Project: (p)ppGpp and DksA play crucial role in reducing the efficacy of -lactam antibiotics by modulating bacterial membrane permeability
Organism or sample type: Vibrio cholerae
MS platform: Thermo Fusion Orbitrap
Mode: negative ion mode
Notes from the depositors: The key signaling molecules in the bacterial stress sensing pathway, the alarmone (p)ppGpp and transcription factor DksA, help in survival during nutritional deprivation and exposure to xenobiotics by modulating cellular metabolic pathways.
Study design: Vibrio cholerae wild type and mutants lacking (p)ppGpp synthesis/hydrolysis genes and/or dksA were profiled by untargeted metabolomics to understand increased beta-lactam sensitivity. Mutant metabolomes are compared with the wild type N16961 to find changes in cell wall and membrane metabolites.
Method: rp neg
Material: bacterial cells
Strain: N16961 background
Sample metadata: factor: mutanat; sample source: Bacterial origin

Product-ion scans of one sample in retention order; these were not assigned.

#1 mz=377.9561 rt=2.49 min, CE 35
107.9067 76
111.0194 100
112.1316 43
165.9122 40
200.0567 43
207.9225 72
221.9373 48
265.9289 51
286.0829 38

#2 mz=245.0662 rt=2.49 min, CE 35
50.1872 27
60.4635 24
66.6952 22
67.6734 22
68.8953 23
69.7964 25
70.5426 23
71.5748 29
79.4477 25
88.3651 23
99.5371 30
110.0240 39
142.3000 25
145.9066 23
150.2343 26
173.5426 100
176.4912 25

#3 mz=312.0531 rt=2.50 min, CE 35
50.9205 60
79.1080 63
110.0241 100
111.0274 64
116.9312 81
133.0998 63
149.9697 71
152.1496 79
183.8423 70
245.9726 67
264.1636 75

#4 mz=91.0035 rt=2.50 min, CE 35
50.7173 79
63.9049 84
64.4476 100
68.5476 72
71.9524 90

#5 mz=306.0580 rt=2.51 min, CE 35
61.9881 100

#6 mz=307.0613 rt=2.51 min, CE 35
61.9881 100
62.9849 2

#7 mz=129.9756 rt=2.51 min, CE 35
51.2475 2
61.9881 100
69.5113 2
79.5086 2
93.0625 2
107.3974 3
114.3330 2
122.4099 2

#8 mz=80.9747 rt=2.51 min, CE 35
52.9290 87
53.0484 75
53.9538 69
55.0652 76
56.0566 66
57.0532 66
57.9217 72
59.0685 72
59.9144 64
61.0073 88
63.0261 76
70.0655 85
72.9311 72
74.9300 63
77.9904 71
79.1030 100

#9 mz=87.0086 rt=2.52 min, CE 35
53.7544 98
53.9543 89
54.0730 100
55.3902 98
55.7634 90
55.7876 90
58.1608 98
83.9440 93

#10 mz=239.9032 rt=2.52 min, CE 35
75.9141 92
93.9298 96
170.1993 97
192.1581 100

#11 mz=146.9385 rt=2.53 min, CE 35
61.9881 100

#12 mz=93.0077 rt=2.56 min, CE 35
50.1422 79
50.7862 86
50.8138 79
51.4322 83
55.7263 94
67.5083 94
75.7386 90
75.9786 93
79.1450 84
87.7286 88
88.7657 100

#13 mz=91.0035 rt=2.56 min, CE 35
55.0573 68
63.1396 85
76.1424 100
79.9491 62

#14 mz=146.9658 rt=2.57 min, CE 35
61.9881 100

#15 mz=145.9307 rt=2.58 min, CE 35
61.9880 100
68.8997 60
92.8980 49
100.9329 51
101.9333 50
103.8677 50
118.0467 49
127.0670 53

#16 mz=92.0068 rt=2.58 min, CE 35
56.6140 85
57.2118 91
60.4004 96
60.8109 90
69.1853 90
77.1646 100
78.9939 93
88.3346 84

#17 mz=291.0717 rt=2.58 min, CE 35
82.0294 36
110.0242 100
111.0196 28
111.0277 27
202.0602 34
218.9989 25
245.0671 86

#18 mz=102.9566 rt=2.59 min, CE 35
57.4149 87
62.3358 87
65.2521 88
67.9423 100
69.8682 78
101.0670 91

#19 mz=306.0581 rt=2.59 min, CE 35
61.9881 100

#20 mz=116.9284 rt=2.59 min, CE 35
73.0290 8
99.9255 100
114.8881 2
116.9282 78

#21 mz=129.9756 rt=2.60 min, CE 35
61.9881 100
68.3899 2
85.9778 2
117.5032 2

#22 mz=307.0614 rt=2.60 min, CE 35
61.9881 100
62.9850 2
73.0888 2
102.8615 2
116.8785 2
135.0452 2
174.2210 2
214.9261 8

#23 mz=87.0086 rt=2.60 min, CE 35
51.4155 90
55.7705 86
59.6522 77
65.4901 78
66.1418 100
78.7309 92
82.5183 95
84.1367 76

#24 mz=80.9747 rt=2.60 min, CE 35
53.6290 83
55.7480 100
59.2169 81
70.6998 80
72.0493 83
78.9869 88

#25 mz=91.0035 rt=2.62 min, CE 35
53.5952 90
54.0381 98
54.0816 93
55.2208 73
59.7573 84
63.6979 100
63.7975 92
82.6131 89

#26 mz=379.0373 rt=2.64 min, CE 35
64.9035 42
110.0242 41
174.9556 100
209.1855 43
243.0627 48
248.0119 39
260.8515 40

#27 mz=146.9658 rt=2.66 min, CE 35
61.9881 100

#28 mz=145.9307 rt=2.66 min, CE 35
50.9242 36
61.9879 100
119.0527 33
140.8257 32

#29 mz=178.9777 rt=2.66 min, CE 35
76.0907 9
90.9978 82
96.9624 8
134.9876 100
143.9901 12
178.9770 25

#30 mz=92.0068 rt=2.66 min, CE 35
50.7788 75
63.6120 75
65.0142 95
67.2525 83
68.2688 100
76.1488 83
80.1186 83
80.5937 73
